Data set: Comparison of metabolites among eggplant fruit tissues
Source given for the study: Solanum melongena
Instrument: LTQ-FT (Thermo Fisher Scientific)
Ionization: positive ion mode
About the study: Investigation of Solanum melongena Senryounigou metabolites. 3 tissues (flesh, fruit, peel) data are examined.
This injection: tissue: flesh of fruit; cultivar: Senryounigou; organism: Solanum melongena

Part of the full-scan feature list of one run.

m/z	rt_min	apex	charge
379.039	34.74	3.1e3	-
235.180	34.78	1.5e4	-
716.559	34.78	7.0e3	1
778.538	34.83	3.5e3	-
714.552	34.91	4.7e4	-
235.180	34.91	1.5e4	-
476.277	35.03	7.2e4	1
476.286	35.03	1.0e4	-
238.137	35.03	4.1e3	-
476.262	35.07	1.0e4	1
476.294	35.07	8.1e3	1
520.267	35.07	5.7e3	1
476.255	35.07	5.0e3	-
476.301	35.07	4.0e3	-
238.135	35.07	3.4e3	-
1189.823	35.07	3.0e3	1
595.288	35.23	7.2e3	-
612.315	35.23	3.5e3	-
715.556	35.33	2.6e4	-
714.483	35.33	4.6e3	1
714.572	35.37	4.3e3	-
485.287	35.41	6.9e3	1
714.586	35.41	3.7e3	-
235.180	35.46	1.4e4	-
714.501	35.54	4.2e3	1
714.518	35.59	7.2e3	-
476.277	35.72	1.3e4	1
235.180	35.76	1.5e4	-
661.380	35.89	7.5e3	-
696.417	35.94	1.9e4	1
679.390	35.94	1.8e4	1
679.360	35.94	3.0e3	-
469.354	36.07	3.5e3	-
715.521	36.16	3.8e3	-
235.180	36.29	1.5e4	-
380.032	36.29	8.5e3	-
235.180	36.68	1.5e4	-
378.035	36.68	1.2e4	-
380.032	36.77	8.4e3	-
625.276	36.77	4.2e3	-
235.180	37.20	1.5e4	-
518.324	37.27	2.1e5	1
1035.641	37.27	9.8e3	1
259.160	37.27	8.9e3	2
259.158	37.27	8.6e3	2
332.279	37.27	5.9e3	-
259.163	37.27	5.0e3	2
376.306	37.42	3.1e3	-
380.032	37.53	9.3e3	-
239.142	37.53	7.5e3	2
379.038	37.53	3.4e3	-
1118.723	37.57	2.1e4	-
955.598	37.57	3.9e3	-
1184.750	37.57	3.3e3	-
478.292	37.60	2.6e5	1
478.277	37.60	3.3e4	1
955.578	37.60	2.6e4	1
239.143	37.60	1.3e4	2
239.145	37.60	8.1e3	2
479.280	37.60	8.0e3	-
239.147	37.60	6.7e3	-
955.519	37.60	3.3e3	-
235.180	37.68	1.7e4	-
378.035	37.75	1.4e4	-
522.283	37.88	1.2e4	1
522.288	37.88	3.8e3	-
518.306	38.09	4.3e3	1
519.336	38.09	3.3e3	-
518.324	38.14	4.0e4	1
497.311	38.18	1.7e4	1
235.180	38.18	1.5e4	-
532.348	38.18	8.2e3	1
515.322	38.18	7.8e3	1
579.293	38.34	4.0e3	1
478.293	38.38	6.7e4	1
597.303	38.38	1.0e4	1
478.277	38.38	9.5e3	1
614.330	38.38	5.5e3	-
1074.591	38.38	3.6e3	1
239.143	38.38	3.3e3	-
235.180	38.42	1.6e4	-
380.032	38.42	9.2e3	-
672.417	38.50	5.5e3	1
655.390	38.55	6.1e3	-
540.612	38.73	3.7e3	-
515.322	38.77	4.4e3	-
380.032	38.96	8.9e3	1
449.266	38.96	7.2e3	1
293.211	39.00	8.2e3	-
834.521	39.08	3.5e3	1
235.181	39.13	1.5e4	1
469.354	39.13	3.1e3	-
235.180	39.26	1.6e4	1
235.181	39.35	1.4e4	-
833.518	39.35	7.0e3	-
235.180	39.63	1.5e4	-
726.508	39.81	3.3e3	1
707.464	40.00	3.9e3	-
235.180	40.18	1.6e4	-
540.947	40.18	4.2e3	-
743.487	40.28	6.7e3	-
685.481	40.28	4.0e3	-
378.035	40.73	1.4e4	1
499.326	40.77	3.4e3	-
534.364	40.81	5.0e3	-
517.337	40.81	3.5e3	-
454.284	40.84	4.8e3	-
454.307	40.87	6.9e3	1
454.265	40.87	3.9e3	-
1119.692	40.87	3.0e3	-
454.293	40.90	8.9e4	1
973.626	40.90	1.8e4	1
907.578	40.90	1.2e4	1
227.143	40.90	4.2e3	-
521.305	40.90	3.9e3	1
227.144	40.90	3.5e3	-
520.339	40.94	3.8e5	1
1039.671	40.94	2.8e4	1
260.168	40.94	1.1e4	2
260.171	40.94	1.1e4	-
260.160	40.94	4.9e3	2
260.173	40.94	4.2e3	2
260.162	40.94	3.3e3	-
1128.613	40.94	3.3e3	1
173.444	40.94	3.2e3	-
260.178	40.94	3.2e3	-
227.146	40.94	3.1e3	-
520.322	40.97	5.0e4	1
520.304	40.97	2.7e4	1
260.166	40.97	1.7e4	2
260.175	40.97	4.4e3	2
260.158	40.97	3.6e3	2
235.180	41.00	1.6e4	-
1226.797	41.00	3.3e3	-
1120.729	41.07	4.6e3	1
235.180	41.10	1.6e4	-
540.612	41.22	3.7e3	-
710.484	41.34	3.7e3	-
744.490	41.52	4.3e3	-
709.481	41.71	6.3e3	-
726.508	41.71	3.0e3	1
235.180	41.75	1.5e4	1
295.227	41.75	5.1e3	1
702.507	41.80	3.0e3	-
378.038	41.94	3.1e3	-
260.166	42.15	3.9e3	-
235.180	42.19	1.6e4	-
433.235	42.19	3.0e3	-
540.947	42.23	3.5e3	-
520.340	42.27	1.2e5	1
520.322	42.27	1.5e4	1
380.032	42.27	9.1e3	-
260.166	42.27	5.0e3	2
1039.671	42.27	3.4e3	1
379.038	42.27	3.1e3	-
520.351	42.35	1.2e4	-
520.369	42.35	3.3e3	-
235.180	42.88	1.6e4	1
295.227	43.16	3.6e3	-
736.492	43.21	8.5e3	-
1118.691	43.39	4.6e3	-
737.495	43.39	3.1e3	-
573.303	43.43	6.6e3	1
555.293	43.43	6.4e3	1
613.483	43.52	2.5e4	1
954.615	43.52	9.0e3	1
937.589	43.52	4.6e3	1
235.180	43.57	1.6e4	-
775.536	43.57	9.6e3	1
1132.741	43.57	8.3e3	1
378.038	43.61	3.5e3	-
235.180	44.20	1.6e4	1
338.342	44.25	1.1e4	1
1124.710	44.25	3.1e3	-
380.032	44.70	8.2e3	-
235.180	45.17	1.6e4	1
235.181	45.27	1.3e4	1
540.947	45.36	3.3e3	-
235.180	45.93	1.5e4	-
379.038	46.36	3.1e3	-
380.032	46.45	8.9e3	-
235.180	46.50	1.6e4	-
1134.748	46.50	3.0e3	-
380.032	46.99	7.0e3	-
235.180	47.37	1.5e4	-
380.032	47.56	8.1e3	-
391.284	47.73	2.5e4	1
235.180	47.73	1.6e4	-
391.274	47.73	4.0e3	1
391.291	47.87	3.1e3	-
1123.707	48.18	6.6e3	1
235.180	48.23	1.7e4	1
380.032	48.23	8.6e3	-
702.214	48.95	4.7e3	1
235.181	49.14	1.4e4	-
235.180	49.58	1.5e4	-
235.181	49.92	1.2e4	1
1123.707	50.50	6.2e3	-
235.180	50.84	1.3e4	-
235.180	51.22	1.6e4	1
378.035	51.27	1.3e4	1
778.538	51.27	5.2e3	1
1139.614	51.27	3.6e3	1
554.176	51.27	3.4e3	-
794.578	51.27	3.3e3	-
1139.653	51.32	2.3e4	1
1139.699	51.32	3.0e3	1
235.180	51.56	1.5e4	-
235.181	51.90	1.3e4	1
235.180	52.61	1.3e4	-
871.524	52.90	3.5e3	-
871.574	53.00	3.1e4	1
235.181	53.00	1.1e4	-
872.604	53.10	3.1e3	-
872.555	53.19	3.3e3	1
235.180	53.58	1.1e4	-
871.599	53.58	4.1e3	-
235.181	53.87	9.1e3	1
378.035	53.87	7.9e3	-
282.279	54.02	9.7e3	1
897.628	54.07	3.8e3	-
1123.676	54.11	2.1e4	1
1123.737	54.31	3.0e3	-
378.035	54.60	7.8e3	-
714.552	54.74	1.3e4	1
235.180	54.79	1.0e4	-
792.563	54.79	4.7e3	1
885.553	54.79	3.1e3	1
1102.715	54.94	3.0e3	-
613.483	54.99	6.9e3	1
628.195	55.18	3.8e3	1
235.181	55.43	1.0e4	-
842.672	55.57	4.1e3	-
1123.758	55.57	3.3e3	1
1123.738	56.27	3.1e3	-
235.181	56.37	8.2e3	-
714.552	56.62	1.3e4	1
1132.740	56.67	1.5e4	1
1139.614	56.67	3.4e3	-
